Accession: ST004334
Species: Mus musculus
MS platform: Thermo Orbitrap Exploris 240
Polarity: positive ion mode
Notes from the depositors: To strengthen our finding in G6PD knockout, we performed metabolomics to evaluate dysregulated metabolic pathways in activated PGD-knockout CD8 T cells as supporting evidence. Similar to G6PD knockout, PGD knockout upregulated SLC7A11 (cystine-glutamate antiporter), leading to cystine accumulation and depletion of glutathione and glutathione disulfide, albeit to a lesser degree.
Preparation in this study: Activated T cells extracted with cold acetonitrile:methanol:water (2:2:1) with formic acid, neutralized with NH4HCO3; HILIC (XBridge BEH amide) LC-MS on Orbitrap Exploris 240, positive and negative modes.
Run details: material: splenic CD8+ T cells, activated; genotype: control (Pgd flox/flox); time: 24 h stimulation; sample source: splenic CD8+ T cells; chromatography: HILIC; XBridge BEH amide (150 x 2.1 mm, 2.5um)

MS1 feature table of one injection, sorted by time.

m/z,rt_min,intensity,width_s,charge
214.144,3.09,7.2e4,12,-
255.159,3.09,7.0e4,10,-
450.322,3.09,6.8e4,10,-
177.102,3.09,6.7e4,13,-
207.159,3.09,6.3e4,12,-
676.548,3.09,6.1e4,10,-
518.322,3.09,6.1e4,5,-
211.133,3.09,6.0e4,10,-
512.416,3.09,5.8e4,13,-
199.169,3.09,5.6e4,22,-
184.169,3.09,5.2e4,9,-
181.026,3.09,5.1e4,10,-
190.148,3.09,5.1e4,11,-
468.309,3.10,1.9e5,9,-
702.564,3.10,1.5e5,13,-
811.668,3.10,1.5e5,16,-
408.232,3.10,1.1e5,12,-
761.543,3.10,9.9e4,23,-
772.620,3.10,7.9e4,21,-
193.143,3.10,7.0e4,12,-
226.122,3.10,7.0e4,13,-
128.107,3.10,6.9e4,12,-
215.175,3.10,6.9e4,14,-
734.524,3.10,6.8e4,12,-
188.093,3.10,6.3e4,10,-
291.116,3.10,6.1e4,14,-
706.498,3.10,6.1e4,12,-
146.117,3.10,6.0e4,9,-
468.390,3.10,5.8e4,12,-
180.097,3.10,5.7e4,12,-
184.133,3.10,5.7e4,36,-
690.564,3.10,5.3e4,4,-
163.075,3.12,1.8e5,13,-
331.109,3.12,1.6e5,17,-
866.664,3.12,1.2e5,26,-
184.060,3.12,9.8e4,20,-
733.593,3.12,7.3e4,20,-
300.290,3.12,5.3e4,6,-
747.610,3.13,5.3e5,26,-
162.058,3.13,3.5e5,10,-
